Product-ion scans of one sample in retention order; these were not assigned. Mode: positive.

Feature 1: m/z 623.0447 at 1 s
289.942 5
331.954 8
351.963 7
393.971 16
413.978 11
415.973 12
455.986 15
475.994 20
477.989 33
540.007 100
541.008 12
558.016 30

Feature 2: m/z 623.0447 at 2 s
291.939 5
331.956 7
351.960 9
393.971 18
413.979 10
415.972 11
455.989 13
457.981 5
475.995 14
477.990 40
540.007 100
541.011 11
558.019 29

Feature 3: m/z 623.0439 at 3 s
331.955 10
351.962 6
393.971 18
413.978 11
415.974 14
455.988 19
475.994 22
477.990 37
540.006 100
541.006 11
558.017 34

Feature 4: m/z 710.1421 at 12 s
72.081 44
89.107 100
90.111 6
602.023 12
690.010 6
691.001 4
708.007 8

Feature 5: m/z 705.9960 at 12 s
72.081 53
89.107 100
90.111 5
540.005 6
602.025 15
603.032 6
690.004 8

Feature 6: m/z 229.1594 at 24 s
70.065 76
96.081 30
97.087 5
98.060 8
114.055 10
114.090 10
116.069 4
142.086 100
143.090 5

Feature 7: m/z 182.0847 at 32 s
56.942 4
65.038 6
77.039 17
91.054 100
95.049 22
97.969 5
105.045 6
107.049 28
119.049 16
123.046 8
136.076 12

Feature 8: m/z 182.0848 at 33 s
77.038 11
91.054 100
92.058 8
95.049 36
96.053 4
105.045 6
107.049 28
119.049 17
123.044 8
136.077 4

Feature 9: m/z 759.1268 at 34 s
121.065 38
122.067 5
138.090 12
622.031 100
623.033 14

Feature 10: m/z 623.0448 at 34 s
289.942 6
331.955 8
351.958 7
393.970 13
413.976 15
415.973 16
455.989 17
457.984 6
475.994 20
477.990 34
478.990 6
540.006 100
541.010 13
558.017 33

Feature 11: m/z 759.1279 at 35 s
121.064 29
138.092 21
622.029 100
623.033 18
739.952 4

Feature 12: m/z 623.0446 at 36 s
289.943 5
331.954 10
351.960 8
393.971 17
413.976 12
415.972 13
455.990 19
457.984 8
475.994 16
477.988 38
540.007 100
541.008 15
558.015 29
559.017 7

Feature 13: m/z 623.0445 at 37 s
289.945 5
331.952 7
351.959 7
353.955 7
393.971 21
413.976 11
415.971 10
455.986 17
457.980 5
475.994 20
477.991 45
478.990 6
540.006 100
541.009 13
558.017 31

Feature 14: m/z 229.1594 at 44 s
68.050 4
70.065 96
96.081 33
97.087 8
98.061 6
114.054 11
114.091 6
142.086 100

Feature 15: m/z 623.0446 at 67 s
289.943 5
331.958 7
351.959 6
393.971 20
413.978 13
415.973 9
455.987 14
475.995 20
477.988 34
478.985 4
540.006 100
541.009 14
558.017 31

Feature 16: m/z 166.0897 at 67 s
63.025 5
77.040 8
78.041 12
84.959 58
91.055 32
93.069 10
102.047 14
103.054 100
104.055 6
105.044 7
120.080 44
124.088 6

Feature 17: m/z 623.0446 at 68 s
269.937 5
331.954 13
351.960 7
353.958 5
393.971 21
413.975 11
415.974 16
455.987 19
475.994 19
477.990 37
540.006 100
541.007 12
558.018 33

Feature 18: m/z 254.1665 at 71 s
70.064 8
84.960 4
98.059 21
118.073 4
122.093 5
125.070 39
126.074 4
137.046 5
167.117 37
168.124 5
194.130 4
195.113 100
196.114 4

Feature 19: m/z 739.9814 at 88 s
105.070 15
122.058 6
122.096 33
123.103 5
539.999 5
622.027 100
623.031 15
644.012 6

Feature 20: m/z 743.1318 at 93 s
90.975 5
105.071 18
122.058 12
122.097 36
126.056 4
129.052 40
622.029 100
623.032 11
624.026 7
644.013 49
645.018 7
705.980 9

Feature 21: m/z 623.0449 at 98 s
289.942 5
331.956 9
353.956 6
373.964 6
393.970 11
413.978 11
415.973 12
455.987 21
457.985 6
475.993 22
477.989 42
540.007 100
541.006 11
558.017 40
559.017 5

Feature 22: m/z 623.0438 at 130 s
269.938 5
289.940 4
331.954 11
351.962 8
393.972 20
413.976 10
415.970 12
455.987 13
457.980 7
475.996 20
477.990 42
478.985 4
540.006 100
541.007 12
558.016 36
559.019 4

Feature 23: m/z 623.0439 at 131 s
289.942 4
291.941 5
331.953 7
333.950 5
353.953 4
393.973 19
413.977 15
415.972 14
455.989 13
457.988 5
475.993 22
477.989 43
478.986 5
540.005 100
541.010 14
558.017 34

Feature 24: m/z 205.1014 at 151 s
91.055 33
93.057 4
105.068 5
115.055 51
116.056 10
117.057 33
118.065 100
119.067 8
130.066 26
132.080 24
142.065 24
143.072 52
144.080 32
146.060 26
155.061 5
159.092 10
170.059 7

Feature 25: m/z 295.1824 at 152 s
70.065 40
83.058 5
96.045 6
107.049 100
108.054 8
112.087 14
121.065 9
123.086 5
129.102 9
151.044 6
158.924 9
163.121 6
166.130 5
206.115 16
218.117 12
260.158 6
261.128 7
277.168 6

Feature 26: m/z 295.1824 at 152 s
70.065 19
107.049 100
112.087 8
113.071 4
121.065 6
206.120 7
218.118 8
236.125 4
261.131 4
277.165 10

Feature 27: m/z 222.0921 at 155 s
77.039 10
79.054 8
106.065 14
119.036 15
120.043 12
134.059 100
135.062 8

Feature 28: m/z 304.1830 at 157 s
70.066 14
71.053 6
73.063 7
80.015 6
84.960 6
91.054 22
98.060 47
99.066 5
103.053 11
108.057 5
113.034 5
119.073 7
120.082 45
130.057 7
132.078 6
136.060 6
144.083 6
146.058 9
170.093 13
172.113 19
175.088 18
196.099 6
200.106 37
201.116 6
217.134 51
218.137 10
245.127 100
246.128 8

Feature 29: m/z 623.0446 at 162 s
351.962 5
393.974 13
413.982 8
415.972 12
455.986 11
475.996 17
477.989 24
540.007 100
541.008 11
558.016 27

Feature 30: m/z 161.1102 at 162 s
77.038 4
89.040 12
90.044 11
91.054 51
92.059 6
102.047 5
115.053 84
116.060 19
117.059 45
118.071 5
124.946 7
127.056 10
128.051 16
129.055 6
130.055 4
133.048 5
142.065 16
143.073 100
144.080 75
145.066 4
145.084 9
155.059 16

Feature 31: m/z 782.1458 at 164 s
144.081 100
145.083 7
157.086 5
161.108 39
622.026 13
623.024 5

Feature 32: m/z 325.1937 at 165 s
70.065 25
112.087 13
113.073 4
120.081 4
129.113 12
131.081 4
137.060 100
138.063 8
144.080 5
151.075 5
179.071 5
248.132 7
307.177 7

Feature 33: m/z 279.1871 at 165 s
70.066 6
72.081 8
84.080 4
107.049 100
108.050 12
114.102 6
149.058 11
219.148 6
220.131 14

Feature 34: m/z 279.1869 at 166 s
72.080 18
84.078 8
84.962 7
107.050 100
108.054 11
114.100 13
116.070 8
119.070 6
123.047 6
179.083 7
208.083 7
219.152 6
220.134 13
262.152 5

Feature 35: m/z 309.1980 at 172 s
72.081 10
114.102 8
120.083 6
137.059 100
138.062 17
179.070 13
180.074 6
185.029 6
250.145 17
309.194 5

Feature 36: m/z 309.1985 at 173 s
72.081 13
84.079 5
91.056 6
120.081 7
137.060 100
146.939 5
179.074 9
249.158 6
250.144 17
260.926 6

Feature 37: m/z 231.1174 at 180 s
84.960 5
115.054 8
117.058 7
118.066 7
130.065 40
131.069 5
132.081 5
143.073 100
144.079 15
146.059 6
154.066 15
155.070 7
156.080 24
157.087 20
158.097 74
159.099 13
167.071 19
168.080 28
169.089 8

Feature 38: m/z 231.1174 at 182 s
115.054 6
117.057 11
118.065 13
129.070 4
130.065 26
142.066 5
143.073 100
144.078 19
146.060 9
154.064 11
156.080 29
157.087 12
158.096 59
159.099 6
167.073 15
168.080 33
169.086 7

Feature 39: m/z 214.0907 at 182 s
84.960 20
115.054 12
130.063 9
153.057 5
154.067 28
155.056 5
167.072 52
168.081 100
169.085 6

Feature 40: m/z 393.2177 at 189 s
70.031 11
70.063 8
72.080 8
83.061 8
86.097 37
111.044 10
114.092 9
116.070 8
120.081 14
123.063 9
136.075 11
150.061 8
186.088 8
204.087 8
214.075 8
216.088 100
217.094 21
218.100 8
230.101 12
231.114 10
232.112 15
240.089 49
242.104 10
246.097 12
259.116 8
268.089 12
272.114 8
279.139 7
283.099 9
300.111 29
372.047 8

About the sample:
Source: Homo sapiens
Mass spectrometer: maXis
Preparation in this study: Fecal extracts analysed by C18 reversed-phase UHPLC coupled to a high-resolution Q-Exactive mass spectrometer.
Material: feces
Clinical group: Crohn's disease
Title: IBD Severity Part 2 Human Samples
